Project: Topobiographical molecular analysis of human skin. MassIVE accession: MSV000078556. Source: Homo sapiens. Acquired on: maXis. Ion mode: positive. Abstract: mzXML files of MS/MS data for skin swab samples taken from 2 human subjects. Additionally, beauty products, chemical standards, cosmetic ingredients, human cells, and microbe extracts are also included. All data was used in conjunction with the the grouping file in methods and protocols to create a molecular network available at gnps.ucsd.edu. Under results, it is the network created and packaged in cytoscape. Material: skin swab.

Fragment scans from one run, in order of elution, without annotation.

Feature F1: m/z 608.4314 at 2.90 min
267.157 999
591.358 779
592.361 284
268.162 212
133.088 187
606.333 167
543.823 144
605.662 144
353.216 140
543.555 130
177.115 105
365.136 100
265.165 97
327.207 92
181.049 90
415.243 80
431.714 77
221.137 75
605.900 75
397.240 72
441.267 70
505.271 70
553.262 70
325.197 67
326.152 67
499.927 67
505.986 67
593.372 67

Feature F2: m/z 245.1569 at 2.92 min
171.102 999
125.095 948
227.127 650
189.110 432
219.092 234
143.108 205
191.109 186
228.131 157
141.092 154
185.109 150
97.102 134
209.152 115
183.102 112
201.083 109
237.101 109
107.087 106
105.075 99
171.201 93
172.104 93
231.170 93
98.979 90
99.082 86
109.102 80
117.069 80
126.104 80
137.969 77
165.096 77
189.000 77

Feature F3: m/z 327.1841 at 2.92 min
137.061 999
163.133 697
163.076 458
122.034 310
107.070 299
325.196 279
103.053 267
133.064 259
164.136 243
295.133 207
211.169 167
175.071 159
286.286 151
105.068 147
121.066 147
131.047 143
107.050 131
123.046 115
151.077 115
218.073 115
138.065 111
167.130 111
91.054 107
135.082 107
182.078 107
285.282 107
123.081 103
157.065 100

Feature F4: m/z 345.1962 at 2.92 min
185.115 999
163.076 565
137.059 313
105.034 163
186.119 91
181.049 81
295.132 68
164.079 67
122.034 58
327.156 43
296.132 41
94.043 39
131.051 35
138.066 32
121.063 30
145.067 30

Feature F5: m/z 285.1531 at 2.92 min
269.135 999
247.082 867
186.073 762
243.236 736
139.111 710
147.034 710
121.104 684
163.081 684
237.117 684
181.051 657
281.018 657
109.067 631
182.105 631
160.074 605
226.200 605
229.212 605
277.086 605
283.148 605
98.974 578
163.109 578
167.141 578
184.169 578
215.050 578
245.141 578
98.071 552
137.057 552
172.078 552
209.117 552

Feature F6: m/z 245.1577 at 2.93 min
125.097 999
171.101 863
189.111 677
227.129 417
153.092 301
201.078 173
97.100 161
237.100 161
157.060 145
160.081 132
214.090 132
172.103 124
223.123 124
95.050 116
135.082 111
108.090 107
137.102 107
209.121 107
219.092 107
241.080 107
107.051 103
124.051 103
143.109 103
155.110 103
200.189 103
209.083 99
228.998 99
101.096 95

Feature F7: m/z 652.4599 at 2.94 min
337.104 999
635.381 679
338.102 287
393.186 236
221.134 221
365.139 207
309.172 193
649.300 188
177.111 184
636.388 184
343.106 151
486.048 151
561.541 141
214.118 132
303.082 132
195.091 127
327.659 123
383.094 123
527.163 123
625.305 123
135.078 118
257.087 118
283.122 118
563.315 118
107.088 113
323.082 113
371.234 113
457.204 113

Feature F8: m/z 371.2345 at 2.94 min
209.153 999
133.101 797
191.142 754
137.097 404
369.228 291
192.149 245
135.080 159
324.244 152
149.134 146
91.055 132
207.094 129
355.228 122
134.103 119
147.113 112
121.104 109
173.131 109
371.239 109
159.117 106
210.156 106
117.070 103
186.148 103
211.168 103
122.074 86
166.127 86
188.997 83
202.104 83
334.238 83
107.086 79

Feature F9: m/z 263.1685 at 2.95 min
227.128 999
245.137 890
125.097 662
171.101 627
189.112 400
209.153 276
246.140 218
228.131 210
143.106 192
227.167 139
153.088 129
261.117 101
107.083 99
123.081 99
217.086 99
210.158 86
235.064 78
116.062 76
160.076 76
105.038 68
101.060 66
133.105 66
159.037 66
173.063 66
184.044 66
185.052 66
190.110 66
255.144 63

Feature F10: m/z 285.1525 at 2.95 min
269.137 999
249.232 777
265.139 777
107.087 722
117.092 722
153.071 722
157.127 722
219.089 722
265.212 722
122.958 693
147.116 693
249.146 693
111.116 666
131.036 666
133.099 666
195.044 666
209.123 666
245.072 666
257.128 666
139.113 638
154.079 638
186.116 638
197.051 638
237.221 638
249.104 638
251.130 638
91.086 611
97.992 611

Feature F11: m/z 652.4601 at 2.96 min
337.103 999
635.388 620
636.383 443
338.105 255
309.168 178
311.128 161
394.185 161
309.195 158
307.148 144
309.109 134
393.189 131
181.049 127
283.173 114
285.131 114
503.819 114
489.147 107
598.810 107
503.320 104
179.075 101
591.353 101
221.139 94
635.305 94
187.080 91
265.157 91
283.051 91
362.134 91
385.659 91
442.277 91

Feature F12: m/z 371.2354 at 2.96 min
191.143 999
133.101 852
209.155 612
137.097 498
369.226 219
119.083 180
134.102 180
105.069 177
135.081 150
147.118 141
149.131 141
121.101 132
138.099 129
135.114 120
192.143 114
369.309 108
91.055 105
237.137 105
109.063 99
117.072 90
127.040 84
141.114 84
211.160 84
338.167 84
163.076 81
109.102 75
149.100 75
148.114 72

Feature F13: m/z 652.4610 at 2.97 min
337.105 999
635.382 485
338.108 144
636.392 140
307.155 130
265.162 92
265.105 87
365.142 85
309.169 78
133.088 75
327.212 71
443.509 62
339.108 60
221.140 59
308.155 59
547.327 59
177.118 55
367.215 55
471.285 55
151.045 53
311.129 52
355.315 48
419.174 48
131.071 46
185.141 46
345.227 46
351.131 46
382.192 46

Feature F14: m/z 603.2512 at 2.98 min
365.133 999
365.139 869
197.086 636
191.065 480
311.155 480
468.264 428
601.327 415
120.080 389
539.506 389
243.097 376
271.121 350
540.310 350
574.640 350
601.683 350
366.179 337
519.238 337
130.050 324
291.118 324
369.186 324
369.225 324
519.179 324
107.038 312
154.976 312
218.095 312
229.019 312
263.199 312
265.095 312
301.099 312

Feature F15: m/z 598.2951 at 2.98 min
265.106 999
235.098 641
205.087 463
401.159 405
217.087 402
181.050 345
180.084 265
266.109 255
247.095 230
173.059 198
167.070 191
233.084 191
435.162 191
281.101 185
343.103 179
419.161 166
191.071 163
190.060 156
365.140 150
402.156 150
417.154 140
260.086 131
223.099 128
420.178 128
418.171 124
203.068 121
325.094 121
282.086 118

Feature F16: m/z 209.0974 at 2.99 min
177.054 999
191.071 728
149.059 470
121.064 308
145.028 251
131.051 156
178.057 152
107.051 112
118.040 111
193.047 94
181.087 93
105.035 88
134.037 87
117.033 84
153.055 80
119.049 78
166.063 77
167.037 72
102.045 71
133.028 65
162.034 65
147.045 63
189.090 63
137.060 62
132.053 55
110.036 49
167.066 49
192.070 49

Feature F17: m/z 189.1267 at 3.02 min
125.096 999
171.101 513
97.100 252
135.082 232
107.086 151
172.104 109
126.098 107
153.091 107
143.108 104
129.042 101
160.049 70
95.089 68
148.044 68
139.010 65
175.040 65
175.112 65
177.096 65
132.053 62
167.977 62
147.045 60
98.106 57
129.072 57
130.042 57
165.081 55
91.050 52
108.089 52
109.104 52
149.971 52

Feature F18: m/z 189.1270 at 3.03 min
125.096 999
171.101 367
107.086 196
126.099 141
97.101 130
135.080 83
172.105 70
136.085 68
153.090 56
92.066 50
143.110 47
108.092 45
117.069 45
133.101 42
109.114 40
139.982 40
152.943 40
111.081 38
125.121 38
149.010 38
154.091 38
187.129 38
107.053 36
173.128 33

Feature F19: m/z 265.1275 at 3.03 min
209.117 999
205.086 769
190.062 510
249.147 500
217.093 470
173.060 460
130.039 390
207.139 390
245.073 390
263.120 380
207.098 320
223.090 290
213.124 260
95.085 250
128.062 250
187.075 250
119.091 240
133.035 240
178.079 240
92.060 230
103.053 230
114.942 230
171.081 230
173.121 230
191.104 230
206.086 230
221.112 230
223.136 230

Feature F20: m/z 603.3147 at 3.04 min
415.163 999
245.070 404
227.058 334
209.049 283
416.168 203
263.081 166
246.073 60
365.134 56
417.165 50
171.034 48
264.084 45
433.173 45
191.040 44
434.170 44
366.143 43
181.049 42
401.124 41
261.110 36
265.107 33
210.050 32

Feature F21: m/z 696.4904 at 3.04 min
679.411 999
680.415 669
177.112 463
181.049 443
681.412 412
355.071 391
415.164 371
133.085 340
321.129 329
514.826 329
547.339 319
131.077 309
600.743 309
495.287 288
183.088 278
238.073 278
313.117 278
469.276 278
511.223 278
681.429 278
239.145 268
347.192 268
193.103 257
422.273 257
377.195 247
455.238 247
480.188 247
610.337 247

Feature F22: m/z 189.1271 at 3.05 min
125.096 999
171.101 374
97.101 272
126.099 138
135.079 103
143.106 102
107.086 77
153.092 65
98.107 37
111.081 33
127.107 32

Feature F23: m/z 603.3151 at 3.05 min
415.164 999
245.070 454
263.081 313
227.058 306
416.166 297
209.047 182
417.168 142
246.073 112
365.131 73
264.084 59
419.154 55
433.172 55
191.039 52
228.063 48
211.098 47
600.475 41
153.024 39
569.195 39
594.963 36
544.631 35
570.178 33
565.616 32
600.991 32
209.157 31
401.152 31

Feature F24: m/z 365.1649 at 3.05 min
363.180 999
207.101 727
347.177 727
243.097 659
243.152 613
263.089 613
251.088 590
293.134 590
309.164 590
196.134 568
363.125 568
245.077 545
267.158 545
362.697 545
121.040 522
179.010 522
208.083 522
218.095 522
289.358 522
106.047 500
117.071 500
125.053 500
166.088 500
175.138 500
188.134 500
242.199 500
271.118 500
272.104 500

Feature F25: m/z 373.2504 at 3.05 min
211.169 999
193.159 413
135.115 310
109.100 269
175.149 206
212.173 175
119.084 135
194.161 122
191.141 109
189.112 98
179.069 84
133.103 76
137.095 72
125.093 69
107.087 68
109.064 61
185.116 58
121.104 56
136.120 55
171.097 55
261.042 53
355.115 53
123.082 50
135.079 50
209.159 48
155.120 47
183.137 47
192.153 47

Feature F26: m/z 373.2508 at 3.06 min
211.169 999
193.159 429
135.117 286
109.102 227
119.085 154
212.173 145
175.149 128
123.078 111
121.101 98
95.085 80
194.165 80
151.147 67
136.120 65
123.116 62
165.165 62
133.102 58
151.114 53
145.051 50
137.094 49
357.138 44
110.103 42
107.085 40
176.156 39
187.108 37
109.065 36
149.063 34
105.070 33
179.071 30

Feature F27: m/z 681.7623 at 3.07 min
365.135 999
337.104 454
366.140 307
204.133 106
307.152 106
143.117 104
338.110 104
390.231 67
620.835 64
129.101 57
286.164 54
413.234 53
365.196 51
678.234 51
308.161 49
588.660 49
385.213 48
632.354 48
228.137 44
341.192 43
373.220 43
356.237 41
420.757 41
469.296 41
498.807 41
312.152 38
343.165 38
200.147 37

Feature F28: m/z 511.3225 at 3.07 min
129.103 999
143.118 999
204.136 765
171.113 721
186.123 544
390.242 522
155.118 477
214.123 477
201.124 422
181.053 400
265.139 388
493.214 377
303.210 366
243.132 344
281.196 344
507.284 322
227.140 311
269.099 311
470.940 311
507.023 311
130.088 300
204.045 300
274.031 300
328.227 300
344.138 300
416.747 300
503.485 300
246.987 289

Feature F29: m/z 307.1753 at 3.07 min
215.096 999
305.134 999
223.104 768
251.100 768
223.139 691
118.036 666
127.110 666
287.201 666
205.074 640
197.071 615
249.113 615
255.168 615
260.060 615
272.085 615
109.062 589
119.086 589
136.123 589
252.168 589
305.183 589
139.057 563
153.091 563
158.999 563
171.089 563
253.149 563
268.115 563
292.202 563
179.083 538
207.066 538

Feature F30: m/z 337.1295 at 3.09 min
335.181 999
335.148 784
138.065 568
240.099 509
122.073 490
167.105 470
213.098 470
249.113 470
322.150 470
329.154 470
118.084 450
147.085 450
239.151 450
265.011 450
105.071 431
115.049 431
161.061 431
319.224 431
106.039 411
148.986 411
165.019 411
266.077 411
177.130 392
195.100 392
277.138 392
335.216 392
112.087 372
189.093 372

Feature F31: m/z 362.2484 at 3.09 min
163.076 999
199.124 281
164.081 191
177.113 160
155.098 131
105.034 110
221.141 107
243.155 85
343.151 85
325.191 75
133.087 74
326.226 66
95.091 59
344.151 59
175.099 53
263.124 50
137.099 48
196.095 48
327.224 48
188.069 46
222.042 46
342.043 46
228.127 44
265.166 44
360.207 44
141.128 42
197.085 42
214.091 42

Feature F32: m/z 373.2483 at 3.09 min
211.171 999
362.725 519
362.222 506
243.147 306
370.737 251
193.160 183
371.224 183
221.138 179
177.108 170
212.174 166
199.129 162
107.049 123
151.110 119
195.130 119
222.142 115
240.139 115
179.070 111
188.101 111
149.138 106
254.140 106
307.093 106
332.202 106
357.144 106
371.194 106
91.050 102
110.104 102
135.115 102
144.110 102

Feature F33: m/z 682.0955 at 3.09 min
365.136 999
337.105 509
366.139 296
338.106 148
367.135 108
679.464 51
337.189 47
341.132 42
367.211 41
381.197 41
463.133 41
338.167 40
507.705 38
511.533 38
582.699 38
398.187 37
193.122 36
238.132 36
368.207 36
457.324 36
171.104 34
188.061 34
219.183 34
306.212 34
430.167 34
549.826 34
586.906 34
658.738 34

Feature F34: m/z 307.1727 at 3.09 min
305.129 999
105.069 696
151.075 642
193.119 482
180.141 464
189.065 464
213.104 464
237.022 464
269.069 464
289.148 464
141.090 446
155.105 446
183.139 446
107.047 428
127.039 428
224.180 428
239.059 428
145.062 410
176.058 410
226.188 410
233.157 410
147.109 393
163.074 393
91.052 375
127.113 375
191.028 375
219.154 375
268.108 375

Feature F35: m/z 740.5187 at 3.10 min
723.437 999
724.454 505
265.146 442
311.134 305
327.123 305
163.084 294
413.254 294
684.754 294
132.108 284
404.748 284
476.948 284
552.192 284
640.028 284
133.086 273
203.075 273
695.188 273
195.069 263
427.155 263
578.158 263
395.206 252
429.149 252
575.174 252
603.338 252
213.054 242
289.112 242
309.192 242
325.019 242
348.037 242

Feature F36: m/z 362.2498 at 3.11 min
163.075 999
105.033 290
362.253 186
343.156 159
164.080 130
326.233 120
177.107 96
221.133 95
344.241 79
344.159 67
167.067 57
133.085 56
360.175 54
318.112 47
199.108 46
247.131 46
328.236 46
199.130 44
247.963 44
347.185 44
91.054 42
152.042 42
209.014 42
270.144 42
309.204 42
118.086 40
149.056 40
181.052 40

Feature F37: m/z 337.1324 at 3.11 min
335.180 999
224.049 359
182.062 346
319.093 333
97.065 320
221.077 307
123.079 295
242.069 295
259.099 295
321.129 295
186.068 282
192.054 282
256.100 282
263.054 282
328.660 282
225.113 269
267.113 269
307.118 269
168.981 256
181.041 256
192.106 256
200.066 256
228.136 256
176.089 243
237.178 243
257.151 243
317.075 243
317.142 243

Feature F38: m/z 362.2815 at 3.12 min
163.076 999
105.034 432
326.232 340
164.078 226
251.202 130
308.223 121
248.141 75
233.194 67
229.152 65
327.237 65
234.197 57
252.204 54
280.232 53
165.086 51
162.795 46
285.133 43
102.068 42
201.085 42
207.104 42
215.183 42
345.130 40
102.092 37
109.104 37
123.086 37
181.063 37
203.064 37
309.208 37
106.039 35

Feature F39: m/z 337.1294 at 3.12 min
335.186 999
335.145 389
284.163 221
221.127 206
276.101 198
283.149 191
327.134 191
93.040 183
136.075 183
157.102 183
176.089 175
268.112 175
284.193 175
291.157 175
293.148 175
294.211 175
95.047 168
111.117 168
121.097 168
179.035 168
209.117 168
135.095 160
153.069 160
164.048 160
192.087 160
226.152 160
239.237 160
281.115 160

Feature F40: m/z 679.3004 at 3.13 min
365.136 999
337.104 616
366.141 206
338.106 69
351.174 68
351.123 66
305.872 60
283.108 57
629.364 55
163.075 53
443.124 53
336.187 52
339.106 49
367.147 49
129.101 47
573.302 47
587.195 47
335.186 46
365.207 46
437.172 46
179.094 44
365.882 44
438.753 44
258.159 41
269.096 41
419.195 41
642.122 41
119.054 39

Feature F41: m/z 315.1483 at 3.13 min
149.060 999
107.049 582
133.065 352
105.033 245
150.064 114
105.072 91
183.112 87
295.184 87
108.051 79
192.106 79
177.092 73
151.038 64
191.103 60
212.043 58
106.035 56
115.054 56
288.145 56
190.076 52
99.046 50
127.083 50
217.057 50
260.121 50
261.150 50
263.170 50
106.076 48
198.074 48
205.066 48
277.182 48

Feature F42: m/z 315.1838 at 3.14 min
149.060 999
107.048 911
133.064 540
105.033 259
105.070 146
108.052 94
106.035 81
150.066 77
134.068 69
103.054 67
297.147 65
304.670 60
143.100 56
191.107 52
279.141 52
301.168 52
152.047 50
177.094 50
188.083 50
238.092 50
292.124 50
107.010 48
144.060 48
181.060 48
220.841 48
121.100 46
125.059 46
127.041 46

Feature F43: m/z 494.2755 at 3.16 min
297.149 999
107.050 502
315.160 436
133.067 256
177.090 218
316.161 192
151.035 181
191.107 144
134.071 129
298.150 129
149.062 121
237.091 103
211.077 98
165.091 92
321.152 89
251.129 86
284.150 80
433.120 80
243.094 77
313.147 75
415.146 75
296.134 72
295.092 69
348.230 69
93.032 66
162.980 66
295.137 66
315.205 66

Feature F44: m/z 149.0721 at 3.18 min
105.034 999
106.038 157
147.046 42
120.023 37
141.043 37
145.019 36
90.032 31
105.070 31
122.099 31

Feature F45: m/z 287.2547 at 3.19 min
184.168 999
267.168 145
154.080 124
127.086 102
209.140 98
137.102 94
172.167 94
169.082 91
143.114 87
215.152 87
285.288 87
167.040 84
245.041 84
161.079 80
240.164 80
256.093 80
105.067 76
164.060 76
178.087 76
184.209 73
205.120 73
209.195 73
240.213 73
125.054 69
131.086 69
155.058 69
184.079 69
185.173 69

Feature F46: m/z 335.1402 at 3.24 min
230.070 999
145.012 318
150.063 280
249.044 280
149.060 257
333.220 250
299.204 220
333.172 212
301.178 204
267.066 197
163.023 189
207.055 189
293.246 182
296.127 182
317.167 182
215.024 174
227.112 174
309.033 174
313.069 174
119.086 166
168.885 166
178.999 166
265.150 166
106.037 159
197.015 159
235.134 159
236.043 159
259.144 159

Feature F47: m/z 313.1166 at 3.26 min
149.060 999
105.033 273
151.043 206
279.139 203
295.073 132
150.063 125
215.023 118
91.116 115
238.999 101
189.067 98
144.093 84
193.120 84
272.055 84
277.151 84
277.185 84
148.906 81
237.101 78
87.106 74
99.038 74
104.064 74
125.060 74
153.091 74
169.051 74
177.069 74
173.097 71
217.124 71
223.133 71
227.175 71

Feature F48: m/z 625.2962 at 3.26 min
181.050 999
265.140 335
343.102 327
199.059 225
182.055 141
325.091 117
266.134 84
229.121 70
114.102 67
344.116 65
326.105 64
221.082 62
247.135 60
217.121 57
197.015 55
281.137 52
371.210 50
163.078 48
225.094 48
153.060 46
199.113 46
435.085 46
109.028 45
121.062 45
191.115 45
305.134 45
425.248 45
524.629 45

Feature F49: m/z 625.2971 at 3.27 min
181.050 999
265.145 437
343.103 392
247.131 186
182.054 146
344.110 143
200.065 134
199.059 129
313.088 108
325.089 96
189.092 94
365.138 94
309.165 87
266.149 80
455.208 80
110.074 75
422.056 71
130.102 66
491.220 66
546.510 63
121.064 61
152.044 61
225.097 61
365.208 61
153.051 59
155.068 59
162.957 59
167.071 59

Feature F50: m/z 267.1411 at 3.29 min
185.106 999
265.140 871
249.143 786
245.044 701
165.054 595
139.108 573
188.109 573
195.085 573
229.072 573
135.074 552
167.108 552
181.073 552
190.061 552
205.065 552
115.038 531
130.127 531
137.034 531
163.106 531
228.096 531
239.092 531
246.048 531
210.116 510
215.107 510
237.043 510
109.030 489
143.040 489
152.039 489
157.077 489

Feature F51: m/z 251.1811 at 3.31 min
134.119 999
209.065 902
219.109 838
234.184 838
105.069 806
188.153 806
208.083 806
147.113 774
123.081 742
145.016 742
174.113 742
195.102 742
237.141 742
242.114 742
249.113 742
105.034 709
158.996 709
177.124 709
216.047 709
129.050 677
231.995 677
232.077 677
247.080 677
138.060 644
139.111 644
178.060 644
225.078 644
229.108 644
